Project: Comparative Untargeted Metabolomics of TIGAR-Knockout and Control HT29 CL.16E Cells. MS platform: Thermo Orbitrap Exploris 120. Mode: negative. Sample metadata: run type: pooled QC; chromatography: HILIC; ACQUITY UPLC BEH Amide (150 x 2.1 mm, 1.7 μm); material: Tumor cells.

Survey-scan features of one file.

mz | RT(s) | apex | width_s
160.038 | 169 | 9.7e4 | 1
307.113 | 171 | 1.2e5 | 14
160.037 | 171 | 9.8e4 | 1
160.038 | 174 | 9.9e4 | 2
261.107 | 175 | 4.1e5 | 3
227.119 | 175 | 1.2e5 | 3
200.050 | 178 | 5.3e5 | 33
240.063 | 178 | 1.3e5 | 43
183.007 | 179 | 6.5e5 | 10
301.052 | 179 | 1.9e5 | 111
269.034 | 179 | 1.8e5 | 3
399.106 | 179 | 1.0e5 | 109
230.044 | 179 | 8.3e4 | 35
155.012 | 179 | 1.2e5 | 51
249.063 | 179 | 1.9e5 | 6
273.038 | 179 | 7.7e4 | 108
160.038 | 180 | 1.1e5 | 2
156.042 | 180 | 3.9e5 | 6
173.057 | 180 | 3.5e5 | 6
273.057 | 181 | 9.3e4 | 111
155.046 | 181 | 8.6e4 | 7
230.025 | 181 | 3.5e5 | 14
201.052 | 181 | 3.1e5 | 6
218.078 | 181 | 8.6e4 | 6
343.043 | 182 | 1.1e5 | 13
309.088 | 182 | 1.1e5 | 12
301.015 | 182 | 1.0e5 | 4
212.068 | 182 | 2.3e5 | 42
159.030 | 182 | 1.4e5 | 12
247.003 | 182 | 9.6e4 | 3
346.034 | 183 | 7.7e4 | 3
150.023 | 183 | 1.3e5 | 6
253.047 | 183 | 7.9e4 | 16
160.038 | 184 | 1.1e5 | 3
158.912 | 184 | 3.9e5 | 5
160.911 | 184 | 3.8e5 | 5
167.878 | 184 | 7.6e4 | 5
176.843 | 185 | 1.6e5 | 6
178.843 | 185 | 1.1e5 | 6
180.840 | 185 | 1.0e5 | 5
225.052 | 185 | 3.1e5 | 7
324.024 | 185 | 2.7e5 | 3
252.043 | 185 | 2.0e5 | 22
216.018 | 185 | 1.4e5 | 13
233.104 | 185 | 9.3e4 | 6
254.041 | 185 | 7.2e4 | 23
269.081 | 185 | 7.1e4 | 5
232.925 | 187 | 4.6e5 | 33
286.912 | 187 | 1.8e5 | 33
288.909 | 187 | 9.0e4 | 22
310.902 | 187 | 8.2e4 | 21
329.190 | 188 | 5.8e5 | 2
210.932 | 188 | 1.2e5 | 34
375.034 | 188 | 1.0e5 | 4
237.028 | 188 | 9.5e4 | 9
181.006 | 189 | 3.0e5 | 4
208.935 | 189 | 2.8e5 | 35
155.028 | 189 | 1.1e5 | 4
345.050 | 189 | 1.3e5 | 2
233.924 | 189 | 7.4e4 | 31
160.038 | 189 | 1.1e5 | 2
243.028 | 190 | 8.6e4 | 8
242.040 | 191 | 2.7e5 | 3
288.030 | 191 | 4.8e5 | 2
294.008 | 191 | 1.4e5 | 2
324.006 | 191 | 7.5e4 | 2
180.078 | 192 | 5.1e5 | 3
307.112 | 192 | 4.7e5 | 2
323.040 | 192 | 4.4e5 | 2
153.067 | 192 | 1.0e5 | 3
228.028 | 192 | 9.2e4 | 3
236.093 | 193 | 3.2e5 | 2
243.172 | 194 | 6.9e4 | 3
282.019 | 195 | 1.4e5 | 3
287.046 | 197 | 4.2e5 | 2
293.024 | 197 | 2.0e5 | 2
201.034 | 197 | 1.8e5 | 2
211.060 | 197 | 1.3e5 | 2
257.048 | 197 | 1.2e5 | 2
256.039 | 197 | 9.4e4 | 4
323.022 | 197 | 7.4e4 | 2
247.037 | 197 | 6.8e4 | 2
202.108 | 197 | 3.8e5 | 2
192.067 | 197 | 1.9e5 | 2
377.257 | 198 | 7.4e4 | 3
241.119 | 198 | 2.3e5 | 11
258.056 | 198 | 1.5e5 | 3
226.013 | 198 | 7.9e4 | 8
267.039 | 198 | 6.8e4 | 17
266.044 | 199 | 1.0e5 | 9
298.050 | 200 | 4.2e5 | 2
237.063 | 200 | 1.8e5 | 2
210.052 | 200 | 9.4e4 | 3
354.203 | 200 | 9.7e4 | 2
261.107 | 200 | 7.2e4 | 2
320.011 | 201 | 4.2e5 | 2
257.024 | 201 | 8.8e4 | 2
160.038 | 201 | 8.4e4 | 3
287.046 | 201 | 1.0e5 | 3
201.067 | 201 | 9.2e4 | 3
164.002 | 201 | 7.7e4 | 3
168.034 | 202 | 2.1e5 | 3
225.063 | 202 | 1.6e5 | 2
229.156 | 202 | 7.7e4 | 3
222.052 | 203 | 2.7e5 | 2
180.078 | 204 | 2.4e5 | 2
202.029 | 204 | 1.9e5 | 2
319.027 | 204 | 1.4e5 | 2
297.066 | 204 | 1.1e5 | 2
220.065 | 204 | 1.1e5 | 2
354.203 | 204 | 3.0e5 | 2
154.062 | 204 | 1.3e5 | 3
390.180 | 204 | 8.6e4 | 2
164.057 | 204 | 7.6e4 | 5
192.051 | 205 | 1.2e5 | 6
228.028 | 205 | 1.1e5 | 5
158.082 | 206 | 1.4e5 | 5
188.035 | 206 | 1.0e5 | 3
287.045 | 206 | 7.3e4 | 3
290.063 | 206 | 3.3e5 | 9
374.238 | 206 | 7.7e4 | 2
178.051 | 207 | 3.4e5 | 2
279.039 | 207 | 2.0e5 | 4
306.023 | 207 | 1.6e5 | 2
188.093 | 207 | 1.4e5 | 2
243.062 | 207 | 9.3e4 | 4
300.182 | 209 | 1.2e5 | 2
320.108 | 209 | 7.7e4 | 3
290.046 | 209 | 1.7e5 | 6
257.024 | 209 | 1.6e5 | 3
200.014 | 209 | 1.5e5 | 2
238.996 | 209 | 1.2e5 | 2
336.159 | 209 | 9.2e4 | 3
190.054 | 210 | 5.5e5 | 2
305.038 | 210 | 5.6e5 | 2
243.045 | 210 | 3.9e5 | 3
288.012 | 210 | 1.8e5 | 2
323.989 | 210 | 7.0e4 | 2
176.039 | 211 | 4.8e5 | 2
272.071 | 211 | 3.5e5 | 2
340.187 | 211 | 2.2e5 | 2
206.021 | 211 | 1.4e5 | 3
216.088 | 211 | 7.2e4 | 3
251.079 | 211 | 1.1e5 | 3
160.038 | 212 | 1.1e5 | 1
250.976 | 213 | 1.3e5 | 21
248.035 | 213 | 5.9e5 | 3
302.065 | 214 | 1.3e5 | 6
183.041 | 214 | 6.6e5 | 2
178.062 | 214 | 6.1e5 | 1
296.089 | 214 | 6.1e5 | 2
187.061 | 214 | 6.0e5 | 2
222.052 | 214 | 5.8e5 | 2
189.034 | 214 | 5.3e5 | 2
240.099 | 214 | 4.3e5 | 2
215.104 | 214 | 4.2e5 | 2
294.013 | 214 | 3.8e5 | 2
300.066 | 214 | 3.7e5 | 2
331.061 | 214 | 3.6e5 | 1
348.132 | 214 | 3.6e5 | 2
158.028 | 214 | 3.5e5 | 1
152.035 | 214 | 3.4e5 | 3
165.837 | 214 | 3.2e5 | 1
163.840 | 214 | 3.1e5 | 1
197.130 | 214 | 2.8e5 | 1
303.066 | 214 | 2.7e5 | 1
216.125 | 214 | 2.6e5 | 1
287.143 | 214 | 2.4e5 | 2
277.096 | 214 | 2.2e5 | 2
368.049 | 214 | 2.2e5 | 1
278.045 | 214 | 1.5e5 | 3
166.015 | 214 | 1.3e5 | 4
174.077 | 214 | 1.0e5 | 1
251.034 | 214 | 6.7e5 | 2
165.067 | 214 | 6.4e5 | 2
152.002 | 214 | 6.2e5 | 2
171.041 | 214 | 5.9e5 | 2
196.025 | 214 | 5.7e5 | 2
158.046 | 214 | 5.4e5 | 2
178.051 | 214 | 5.4e5 | 2
157.025 | 214 | 5.3e5 | 2
186.077 | 214 | 5.3e5 | 2
171.832 | 214 | 4.9e5 | 1
326.996 | 214 | 4.7e5 | 2
338.996 | 214 | 4.7e5 | 2
311.040 | 214 | 4.6e5 | 1
156.013 | 214 | 4.6e5 | 1
216.088 | 214 | 4.5e5 | 2
327.993 | 214 | 4.5e5 | 1
229.002 | 214 | 4.5e5 | 2
203.013 | 214 | 4.4e5 | 1
342.166 | 214 | 4.2e5 | 1
211.036 | 214 | 4.2e5 | 1
156.030 | 214 | 4.2e5 | 2
294.032 | 214 | 4.1e5 | 2
310.026 | 214 | 4.0e5 | 1
235.040 | 214 | 4.0e5 | 2
168.030 | 214 | 4.0e5 | 1
209.024 | 214 | 4.0e5 | 1
231.098 | 214 | 3.9e5 | 1
302.081 | 214 | 3.8e5 | 1
194.057 | 214 | 3.6e5 | 2
195.008 | 214 | 3.5e5 | 2
343.071 | 214 | 3.5e5 | 1
284.125 | 214 | 3.5e5 | 2
182.057 | 214 | 3.4e5 | 2
206.057 | 214 | 3.4e5 | 1
294.041 | 214 | 3.4e5 | 2
248.114 | 214 | 3.3e5 | 1
300.156 | 214 | 3.2e5 | 1
209.095 | 214 | 3.1e5 | 2
198.114 | 214 | 3.1e5 | 1
251.104 | 214 | 3.0e5 | 2
267.018 | 214 | 3.0e5 | 2
175.018 | 214 | 2.9e5 | 1
188.056 | 214 | 2.9e5 | 2
232.119 | 214 | 2.8e5 | 2
387.060 | 214 | 2.8e5 | 2
230.024 | 214 | 2.8e5 | 1
217.120 | 214 | 2.7e5 | 2
278.114 | 214 | 2.7e5 | 2
215.068 | 214 | 2.7e5 | 2
228.063 | 214 | 2.7e5 | 3
325.107 | 214 | 2.7e5 | 1
200.050 | 214 | 2.6e5 | 2
303.040 | 214 | 2.6e5 | 1
247.039 | 214 | 2.5e5 | 2
296.029 | 214 | 2.5e5 | 2
319.035 | 214 | 2.5e5 | 1
343.007 | 214 | 2.4e5 | 2
192.049 | 214 | 2.4e5 | 2
200.056 | 214 | 2.4e5 | 2
150.039 | 214 | 2.4e5 | 1
238.047 | 214 | 2.4e5 | 2
285.109 | 214 | 2.3e5 | 2
173.045 | 214 | 2.2e5 | 2
199.072 | 214 | 2.2e5 | 2
269.070 | 214 | 2.2e5 | 2
196.073 | 214 | 2.2e5 | 2
270.098 | 214 | 2.1e5 | 2
165.030 | 214 | 2.1e5 | 3
229.029 | 214 | 2.0e5 | 1
262.050 | 214 | 1.9e5 | 2
175.025 | 214 | 1.9e5 | 3
163.015 | 214 | 1.9e5 | 2
218.319 | 214 | 1.9e5 | 2
188.093 | 214 | 1.8e5 | 2
245.114 | 214 | 1.7e5 | 1
363.111 | 214 | 1.6e5 | 3
152.047 | 214 | 1.6e5 | 1
177.023 | 214 | 1.6e5 | 2
163.051 | 214 | 1.6e5 | 2
281.044 | 214 | 1.6e5 | 1
176.046 | 214 | 1.5e5 | 1
245.971 | 214 | 1.5e5 | 1
166.051 | 214 | 1.5e5 | 2
181.025 | 214 | 1.5e5 | 3
196.061 | 214 | 1.5e5 | 2
217.071 | 214 | 1.4e5 | 1
184.061 | 214 | 1.3e5 | 3
214.029 | 214 | 1.2e5 | 3
312.030 | 215 | 4.9e5 | 1
292.005 | 215 | 4.2e5 | 2
240.028 | 215 | 4.1e5 | 2
199.037 | 215 | 3.9e5 | 2
177.991 | 215 | 3.4e5 | 2
165.991 | 215 | 3.1e5 | 2
197.808 | 215 | 3.0e5 | 1
376.027 | 215 | 2.8e5 | 1
179.046 | 215 | 2.7e5 | 2
176.002 | 215 | 2.5e5 | 2
175.061 | 215 | 2.4e5 | 2
159.066 | 215 | 2.1e5 | 10
324.157 | 215 | 1.6e5 | 6
217.029 | 215 | 1.6e5 | 3
295.070 | 215 | 1.5e5 | 1
199.061 | 215 | 1.4e5 | 4
184.025 | 215 | 1.4e5 | 2
318.980 | 215 | 1.3e5 | 6
267.054 | 215 | 1.2e5 | 5
396.080 | 215 | 6.4e5 | 1
394.088 | 215 | 5.2e5 | 1
210.955 | 215 | 3.0e5 | 2
240.085 | 215 | 2.9e5 | 1
369.177 | 215 | 2.0e5 | 2
192.023 | 215 | 1.1e5 | 2
315.012 | 216 | 6.1e5 | 2
223.013 | 216 | 2.4e5 | 1
321.051 | 216 | 2.2e5 | 2
325.016 | 216 | 1.9e5 | 2
198.052 | 216 | 1.7e5 | 2
223.003 | 216 | 1.3e5 | 2
251.113 | 216 | 1.2e5 | 2
307.024 | 216 | 6.8e5 | 2
344.954 | 216 | 6.2e5 | 2
381.069 | 216 | 5.1e5 | 2
302.055 | 216 | 3.4e5 | 2
342.096 | 216 | 2.7e5 | 2
190.952 | 216 | 2.4e5 | 2
263.009 | 216 | 1.5e5 | 1
200.987 | 216 | 1.3e5 | 1
182.997 | 216 | 1.1e5 | 3
286.014 | 216 | 7.3e4 | 1
337.311 | 216 | 1.9e5 | 6
233.104 | 216 | 1.6e5 | 4
274.112 | 216 | 1.6e5 | 2
215.129 | 216 | 1.6e5 | 2
179.997 | 216 | 1.6e5 | 2
164.072 | 216 | 1.3e5 | 2
227.964 | 216 | 1.3e5 | 2
157.077 | 216 | 1.2e5 | 4
269.249 | 216 | 1.1e5 | 4
261.108 | 216 | 9.0e4 | 2
350.962 | 216 | 8.9e4 | 1
325.035 | 217 | 2.7e5 | 2
172.062 | 217 | 1.9e5 | 16
162.982 | 217 | 1.7e5 | 3
282.252 | 217 | 1.5e5 | 5
201.067 | 217 | 1.4e5 | 2
201.077 | 217 | 2.3e5 | 6
223.798 | 217 | 1.8e5 | 5
221.801 | 217 | 1.4e5 | 5
330.066 | 217 | 1.1e5 | 2
295.057 | 217 | 1.1e5 | 2
225.796 | 217 | 1.0e5 | 5
340.045 | 217 | 9.7e4 | 1
203.104 | 217 | 8.8e4 | 1
198.008 | 217 | 7.5e4 | 1
179.035 | 217 | 7.3e4 | 4
236.060 | 217 | 1.4e5 | 2
241.217 | 217 | 1.4e5 | 4
344.033 | 217 | 1.0e5 | 1
170.943 | 217 | 8.2e4 | 1
215.061 | 217 | 8.1e4 | 1
182.956 | 217 | 7.7e4 | 2
336.024 | 217 | 7.6e4 | 1
181.029 | 218 | 3.9e5 | 3
344.099 | 218 | 1.4e5 | 2
202.108 | 218 | 1.4e5 | 2
182.975 | 218 | 1.2e5 | 2
336.327 | 218 | 9.5e4 | 4
198.077 | 218 | 7.5e4 | 3
173.082 | 218 | 4.6e5 | 2
258.110 | 218 | 4.0e5 | 2
287.086 | 218 | 3.7e5 | 4
314.136 | 218 | 3.6e5 | 2
259.013 | 218 | 2.8e5 | 3
283.068 | 218 | 2.4e5 | 2
316.096 | 218 | 1.9e5 | 2
151.013 | 218 | 1.9e5 | 2
173.057 | 218 | 1.3e5 | 2
174.077 | 218 | 9.4e4 | 2
169.834 | 218 | 9.0e4 | 2
247.070 | 218 | 8.3e4 | 2
291.041 | 219 | 4.2e5 | 2
191.025 | 219 | 3.0e5 | 2
284.044 | 219 | 1.4e5 | 4
252.001 | 219 | 1.2e5 | 2
212.835 | 219 | 1.2e5 | 3
249.019 | 219 | 1.1e5 | 2
297.244 | 219 | 6.8e4 | 3
328.045 | 219 | 5.8e5 | 2
232.983 | 219 | 4.7e5 | 1
215.056 | 219 | 3.9e5 | 2
387.060 | 219 | 2.2e5 | 3
305.009 | 219 | 2.0e5 | 2
257.042 | 219 | 1.8e5 | 2
251.079 | 219 | 1.8e5 | 2
214.833 | 219 | 1.4e5 | 3
331.076 | 219 | 1.1e5 | 3
180.840 | 219 | 7.0e4 | 3
288.073 | 219 | 1.7e5 | 2
268.960 | 219 | 1.6e5 | 2
321.020 | 220 | 1.0e5 | 2
163.961 | 220 | 1.0e5 | 4
309.043 | 220 | 4.7e5 | 7
345.087 | 220 | 3.9e5 | 2
246.062 | 220 | 3.3e5 | 4
367.068 | 220 | 2.5e5 | 1
322.115 | 220 | 2.5e5 | 2
194.906 | 220 | 4.6e5 | 3
313.141 | 220 | 4.6e5 | 3
355.002 | 220 | 3.9e5 | 2
167.046 | 220 | 3.9e5 | 3
254.024 | 220 | 3.4e5 | 6
334.018 | 220 | 3.1e5 | 5
266.034 | 220 | 2.9e5 | 2
257.089 | 220 | 2.9e5 | 3
335.080 | 220 | 2.7e5 | 3
280.038 | 220 | 2.6e5 | 1
304.107 | 220 | 2.4e5 | 3
240.044 | 220 | 2.4e5 | 6
155.046 | 220 | 2.2e5 | 6
239.104 | 220 | 2.2e5 | 6
288.030 | 220 | 2.1e5 | 2
301.014 | 220 | 1.9e5 | 2
272.089 | 220 | 1.7e5 | 2
241.072 | 220 | 1.3e5 | 2
175.062 | 220 | 1.3e5 | 2
257.989 | 221 | 6.1e5 | 2
